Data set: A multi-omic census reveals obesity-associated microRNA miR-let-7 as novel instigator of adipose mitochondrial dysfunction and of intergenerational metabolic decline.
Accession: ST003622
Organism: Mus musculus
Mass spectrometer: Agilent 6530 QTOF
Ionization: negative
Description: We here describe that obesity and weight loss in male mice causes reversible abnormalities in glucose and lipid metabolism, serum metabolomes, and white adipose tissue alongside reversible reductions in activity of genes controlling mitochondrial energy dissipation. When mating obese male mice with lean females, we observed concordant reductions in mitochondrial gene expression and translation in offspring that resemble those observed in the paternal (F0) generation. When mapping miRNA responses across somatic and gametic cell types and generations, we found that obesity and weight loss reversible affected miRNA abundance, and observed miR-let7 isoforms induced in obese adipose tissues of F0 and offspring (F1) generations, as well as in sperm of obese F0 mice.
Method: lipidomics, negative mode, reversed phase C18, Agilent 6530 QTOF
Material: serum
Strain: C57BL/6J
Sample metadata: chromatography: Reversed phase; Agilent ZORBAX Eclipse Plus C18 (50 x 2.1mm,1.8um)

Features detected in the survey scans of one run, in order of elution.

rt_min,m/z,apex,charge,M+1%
8.96,269.090,1.6e3,-,-
8.96,389.026,1.3e3,-,-
8.96,233.031,1.2e3,-,-
8.96,396.986,1.2e3,-,-
8.96,303.002,1.2e3,-,-
8.97,307.026,1.6e3,-,-
8.97,852.692,1.3e3,1,56
8.97,423.129,1.3e3,-,-
8.98,605.010,1.1e3,-,-
8.99,421.156,1.9e3,-,-
8.99,708.675,1.6e3,-,-
8.99,403.121,1.4e3,-,-
8.99,307.029,1.3e3,-,-
8.99,687.005,1.3e3,-,-
8.99,706.670,1.2e3,-,-
8.99,146.971,1.2e3,-,-
8.99,768.706,1.8e3,-,-
8.99,383.174,1.1e3,-,-
9.00,499.031,1.3e3,-,-
9.01,337.232,1.3e3,-,-
9.02,375.178,1.3e3,-,-
9.03,203.027,1.8e3,-,-
9.03,195.082,1.3e3,-,-
9.04,113.073,2.4e3,-,-
9.04,269.087,1.8e3,-,-
9.04,225.015,1.6e3,-,-
9.04,505.498,1.6e3,-,-
9.04,822.681,1.2e3,1,50
9.04,159.076,1.8e3,-,-
9.04,174.002,1.8e3,-,-
9.04,221.000,1.7e3,-,-
9.04,710.021,1.3e3,-,-
9.04,128.035,1.1e3,-,-
9.05,276.992,3.0e3,-,-
9.05,234.977,1.2e3,-,-
9.07,365.032,1.8e3,-,-
9.07,499.170,1.3e3,-,-
9.08,284.990,1.2e3,-,-
9.09,736.680,1.8e3,1,68
9.10,417.035,1.7e3,-,-
9.12,560.992,1.2e3,-,-
9.13,155.028,1.7e3,-,-
9.14,352.213,1.3e3,-,-
9.14,353.203,1.8e3,-,-
9.14,605.006,1.2e3,-,-
9.14,225.995,1.2e3,-,-
9.15,499.034,1.4e3,-,-
9.15,227.201,1.1e3,-,-
9.15,181.068,1.1e3,-,-
9.16,100.999,2.0e3,-,-
9.16,219.005,1.5e3,-,-
9.18,297.083,1.6e3,-,-
9.19,159.077,1.9e3,-,-
9.19,365.028,1.8e3,-,-
9.19,202.032,1.7e3,-,-
9.19,489.283,1.5e3,-,-
9.19,146.973,1.1e3,-,-
9.20,240.979,1.8e3,-,-
9.20,179.056,1.4e3,-,-
9.21,283.031,2.8e3,-,-
9.21,159.110,1.3e3,-,-
9.21,364.977,1.2e3,-,-
9.21,233.027,1.2e3,-,-
9.21,139.006,1.2e3,-,-
9.22,499.026,1.2e3,-,-
9.23,752.711,2.8e3,1,53
9.23,430.155,1.4e3,-,-
9.23,520.962,1.3e3,-,-
9.24,739.699,1.7e3,-,-
9.25,101.003,2.1e3,-,-
9.25,720.684,1.5e3,-,-
9.25,142.114,1.2e3,-,-
9.25,375.181,1.1e3,-,-
9.25,381.227,1.1e3,-,-
9.25,581.020,1.1e3,-,-
9.26,722.700,2.2e3,-,-
9.26,758.675,1.5e3,-,-
9.26,367.000,1.3e3,-,-
9.26,785.699,1.2e3,-,-
9.26,415.303,1.2e3,-,-
9.27,288.010,1.6e3,-,-
9.27,390.005,1.1e3,-,-
9.28,836.699,1.7e3,1,52
9.28,171.095,1.1e3,-,-
9.28,649.011,1.6e3,-,-
9.28,134.046,1.1e3,-,-
9.28,471.028,1.1e3,-,-
9.28,465.013,1.1e3,-,-
9.29,808.736,2.0e3,1,65
9.29,447.028,1.8e3,-,-
9.29,253.034,1.7e3,-,-
9.29,520.969,1.5e3,-,-
9.29,499.035,1.2e3,-,-
9.29,284.990,1.2e3,-,-
9.30,397.227,1.2e3,-,-
9.30,723.703,1.1e3,-,-
9.31,423.137,1.6e3,-,-
9.31,375.177,1.3e3,-,-
9.32,311.168,1.5e3,-,-
9.32,301.009,1.3e3,-,-
9.32,225.996,1.2e3,-,-
9.33,220.998,2.0e3,-,-
9.33,203.028,1.7e3,-,-
9.33,157.085,1.1e3,-,-
9.33,321.000,2.5e3,-,-
9.33,225.015,1.5e3,-,-
9.33,202.030,1.4e3,-,-
9.34,358.998,2.2e3,-,-
9.34,146.969,1.4e3,-,-
9.34,605.002,1.2e3,-,-
9.34,423.131,1.1e3,-,-
9.36,581.028,1.1e3,-,-
9.37,233.029,1.3e3,-,-
9.38,282.974,1.2e3,-,-
9.38,783.022,1.2e3,-,-
9.38,337.228,1.5e3,-,-
9.38,240.097,1.3e3,-,-
9.38,134.046,1.1e3,-,-
9.39,982.998,1.4e3,-,-
9.39,356.966,1.3e3,-,-
9.40,217.122,2.8e3,-,-
9.40,353.204,2.0e3,-,-
9.40,367.006,1.3e3,-,-
9.40,487.303,1.2e3,-,-
9.40,403.121,1.2e3,-,-
9.42,806.994,1.3e3,-,-
9.42,383.175,1.2e3,-,-
9.43,421.158,1.7e3,-,-
9.43,299.142,1.4e3,-,-
9.43,833.008,1.4e3,-,-
9.43,364.976,1.3e3,-,-
9.43,238.998,1.3e3,-,-
9.43,731.003,1.2e3,-,-
9.44,100.999,2.2e3,-,-
9.44,307.029,1.2e3,-,-
9.45,225.020,1.6e3,-,-
9.45,859.007,1.1e3,-,-
9.47,389.290,1.7e3,-,-
9.47,221.001,1.4e3,-,-
9.47,567.010,2.1e3,-,-
9.48,766.727,2.9e3,1,63
9.48,142.116,1.1e3,-,-
9.49,219.005,1.6e3,-,-
9.49,423.133,1.5e3,-,-
9.49,389.021,1.2e3,-,-
9.50,197.963,1.6e3,-,-
9.51,179.058,1.7e3,-,-
9.51,101.018,1.7e3,-,-
9.52,217.122,3.1e3,-,-
9.52,796.738,1.6e3,-,-
9.52,269.245,1.1e3,-,-
9.52,209.005,2.8e3,-,-
9.52,225.015,1.6e3,-,-
9.53,269.249,1.1e3,-,-
9.54,430.156,1.2e3,-,-
9.54,859.005,1.1e3,-,-
9.55,423.130,1.5e3,-,-
9.55,736.715,1.2e3,-,-
9.55,737.715,1.1e3,-,-
9.56,288.017,1.7e3,-,-
9.56,240.979,1.6e3,-,-
9.56,181.070,1.6e3,-,-
9.56,390.003,1.4e3,-,-
9.56,403.116,1.3e3,-,-
9.56,1079.977,1.2e3,1,65
9.56,581.030,1.2e3,-,-
9.56,529.025,1.1e3,-,-
9.57,159.077,1.9e3,-,-
9.57,744.995,1.2e3,-,-
9.57,447.034,1.8e3,-,-
9.57,299.148,1.4e3,-,-
9.57,301.010,1.2e3,-,-
9.58,499.172,1.3e3,-,-
9.58,826.990,1.3e3,-,-
9.59,777.008,1.4e3,-,-
9.59,238.995,1.4e3,-,-
9.60,622.003,1.1e3,-,-
9.61,220.998,1.5e3,-,-
9.62,305.164,2.3e3,-,-
9.62,608.992,1.7e3,-,-
9.62,225.015,1.6e3,-,-
9.62,198.975,1.6e3,-,-
9.62,415.306,1.4e3,-,-
9.62,234.976,1.3e3,-,-
9.62,240.094,1.6e3,-,-
9.63,113.072,2.5e3,-,-
9.63,101.003,2.1e3,-,-
9.63,225.996,1.2e3,-,-
9.63,161.043,1.1e3,-,-
9.64,695.005,2.1e3,-,-
9.64,274.963,1.2e3,-,-
9.64,949.005,1.1e3,-,-
9.65,364.976,1.4e3,-,-
9.65,472.008,1.2e3,-,-
9.65,198.978,1.2e3,-,-
9.66,449.001,2.3e3,-,-
9.66,150.999,1.5e3,-,-
9.66,499.165,1.2e3,-,-
9.66,134.046,1.1e3,-,-
9.67,523.002,1.6e3,-,-
9.67,311.169,1.4e3,-,-
9.67,649.017,1.3e3,-,-
9.67,827.002,1.2e3,-,-
9.68,353.201,1.5e3,-,-
9.68,282.974,1.2e3,-,-
9.69,356.966,1.6e3,-,-
9.69,389.029,1.2e3,-,-
9.71,365.029,2.1e3,-,-
9.71,159.076,1.9e3,-,-
9.71,195.085,1.2e3,-,-
9.71,274.967,1.1e3,-,-
9.71,965.998,1.1e3,-,-
9.72,447.032,2.0e3,1,33
9.72,1037.004,1.2e3,-,-
9.72,100.999,2.7e3,-,-
9.72,225.019,2.0e3,-,-
9.72,130.945,1.2e3,-,-
9.73,482.150,1.6e3,-,-
9.73,511.016,1.3e3,-,-
9.74,358.997,2.5e3,-,-
9.75,397.225,1.2e3,-,-
9.75,745.004,1.2e3,-,-
9.76,767.730,1.5e3,-,-
9.76,389.023,1.4e3,-,-
9.76,864.733,1.1e3,1,68
9.76,155.001,2.7e3,-,-
9.77,810.752,2.7e3,-,-
9.77,217.122,2.6e3,-,-
9.77,531.001,1.9e3,-,-
9.77,447.023,1.7e3,-,-
9.78,766.729,2.3e3,-,-
9.78,750.732,2.0e3,1,55
9.78,401.136,1.4e3,-,-
9.78,195.085,1.2e3,-,-
9.78,581.019,1.1e3,-,-
9.79,198.975,1.3e3,-,-
9.79,469.198,1.1e3,-,-
9.80,134.047,1.4e3,-,-
9.81,716.046,1.3e3,-,-
9.81,274.964,1.2e3,-,-
9.81,811.754,1.4e3,-,-
9.81,487.303,1.4e3,-,-
9.81,499.030,1.2e3,-,-
9.81,499.171,1.2e3,-,-
9.81,511.014,1.1e3,-,-
9.81,233.030,1.1e3,-,-
9.82,284.990,1.2e3,-,-
9.82,807.000,1.1e3,-,-
9.83,219.008,1.6e3,-,-
9.83,240.096,1.5e3,-,-
9.83,401.130,1.4e3,-,-
9.83,381.229,1.2e3,-,-
9.84,783.020,1.4e3,-,-
9.84,311.167,1.2e3,-,-
9.84,241.216,1.2e3,-,-
9.85,499.165,1.4e3,-,-
9.85,383.013,1.1e3,-,-
9.86,113.072,2.4e3,-,-
9.86,282.251,1.8e3,-,-
9.86,155.027,1.7e3,-,-
9.86,225.997,1.1e3,-,-
9.86,389.289,1.8e3,-,-
9.86,409.310,1.7e3,-,-
9.86,390.000,1.4e3,-,-
9.86,499.037,1.3e3,-,-
9.87,238.997,1.5e3,-,-
9.87,724.995,1.3e3,-,-
9.88,396.986,1.1e3,-,-
9.89,365.032,1.9e3,-,-
9.89,352.212,1.4e3,-,-
9.89,772.997,1.1e3,-,-
9.89,169.057,1.1e3,-,-
9.90,353.203,1.7e3,-,-
9.90,383.172,1.4e3,-,-
9.91,217.122,2.8e3,-,-
9.91,690.994,1.6e3,-,-
9.91,299.144,1.5e3,-,-
9.91,955.023,1.2e3,-,-
9.91,1036.989,1.1e3,-,-
9.91,121.031,2.1e3,-,-
9.91,198.974,1.5e3,-,-
9.93,159.110,1.2e3,-,-
9.93,403.119,1.2e3,-,-
9.95,283.031,3.1e3,-,-
9.95,383.010,1.3e3,-,-
9.96,465.012,1.4e3,-,-
9.96,792.025,1.2e3,-,-
9.96,865.020,1.1e3,-,-
9.96,389.027,1.5e3,-,-
9.96,192.959,1.1e3,-,-
9.97,225.023,1.8e3,-,-
9.97,301.008,1.6e3,-,-
9.97,529.023,1.2e3,-,-
9.97,422.995,1.1e3,-,-
9.98,179.056,1.8e3,-,-
9.98,219.005,1.4e3,-,-
9.98,383.013,1.2e3,-,-
10.00,217.121,2.6e3,-,-
10.00,155.027,1.5e3,-,-
10.00,233.027,1.1e3,-,-
10.01,238.999,1.5e3,-,-
10.01,780.742,1.2e3,-,-
10.01,181.070,1.5e3,-,-
10.01,390.004,1.3e3,-,-
10.02,403.118,1.4e3,-,-
10.02,378.099,1.2e3,-,-
10.03,469.202,1.2e3,-,-
10.03,643.217,1.1e3,-,-
10.04,471.028,1.3e3,-,-
10.04,806.992,1.2e3,-,-
10.05,364.977,1.5e3,-,-
10.05,389.291,1.3e3,-,-
10.05,365.029,2.0e3,-,-
10.05,179.058,1.8e3,-,-
10.05,220.998,1.8e3,-,-
10.05,240.979,1.7e3,-,-
10.05,225.995,1.3e3,-,-
10.06,403.004,2.7e3,-,-
10.06,269.245,1.2e3,-,-
10.07,233.027,1.2e3,-,-
10.08,499.033,1.5e3,-,-
10.08,1020.889,1.2e3,1,84
10.09,155.001,2.8e3,-,-
10.09,485.007,2.3e3,-,-
10.09,174.002,1.8e3,-,-
10.09,101.018,1.7e3,-,-
10.09,642.994,1.5e3,-,-
10.09,195.084,1.2e3,-,-
10.10,341.110,2.5e3,-,-
10.10,100.999,2.4e3,-,-
10.10,833.014,1.3e3,-,-
10.10,367.008,1.2e3,-,-
10.10,212.099,1.1e3,-,-
10.11,381.225,1.3e3,-,-
10.11,813.010,1.1e3,-,-
10.12,447.029,2.2e3,-,-
10.12,297.082,2.0e3,-,-
10.12,1046.912,1.4e3,-,-
10.12,691.002,1.4e3,-,-
10.12,949.007,1.1e3,-,-
10.14,101.003,2.0e3,-,-
10.14,867.007,1.8e3,-,-
10.14,511.016,1.6e3,-,-
10.14,375.178,1.4e3,-,-
10.14,146.971,1.3e3,-,-
10.14,745.007,1.2e3,-,-
10.14,159.108,1.2e3,-,-
10.14,169.061,1.1e3,-,-
10.15,155.006,2.7e3,-,-
10.15,766.981,1.3e3,-,-
10.15,319.230,1.3e3,-,-
10.15,1109.924,1.2e3,-,-
10.15,611.018,1.1e3,-,-
10.17,401.131,1.4e3,-,-
10.17,367.001,1.3e3,-,-
10.17,529.014,1.3e3,-,-
10.18,449.001,2.3e3,-,-
10.18,160.060,1.3e3,-,-
10.18,159.112,1.2e3,-,-
10.19,464.136,1.1e3,-,-
10.20,195.084,1.2e3,-,-
10.20,113.070,2.5e3,-,-
10.20,447.023,2.2e3,-,-
10.20,958.965,1.2e3,-,-
10.21,203.027,1.8e3,-,-
10.21,240.095,1.6e3,-,-
10.21,202.035,1.4e3,-,-
10.21,238.995,1.4e3,-,-
10.21,219.007,1.3e3,-,-
10.22,387.197,1.9e3,-,-
10.22,423.132,1.5e3,-,-
10.22,430.155,1.1e3,-,-
10.23,297.081,1.9e3,-,-
10.23,337.230,1.5e3,-,-
10.24,283.030,3.1e3,-,-
10.24,159.076,2.1e3,-,-
10.24,182.989,1.2e3,-,-
10.24,529.023,1.2e3,-,-
10.24,367.005,1.1e3,-,-
10.24,865.018,1.1e3,-,-
10.24,483.136,1.1e3,-,-
10.25,520.966,1.7e3,-,-
10.25,356.962,1.3e3,-,-
10.25,827.001,1.2e3,-,-
10.25,225.018,1.8e3,-,-
10.25,892.815,1.3e3,-,-
10.25,949.009,1.2e3,-,-
10.25,401.138,1.1e3,-,-
10.26,794.759,1.7e3,-,-
10.26,340.125,1.7e3,-,-
10.26,307.031,1.4e3,-,-
10.26,469.202,1.2e3,-,-
10.27,499.169,1.2e3,-,-
10.28,217.122,2.7e3,-,-
10.28,482.149,1.7e3,-,-
10.28,838.781,1.3e3,-,-
10.28,472.006,1.2e3,-,-
10.28,171.095,1.1e3,-,-
10.29,225.021,1.6e3,-,-
10.29,221.003,1.5e3,-,-
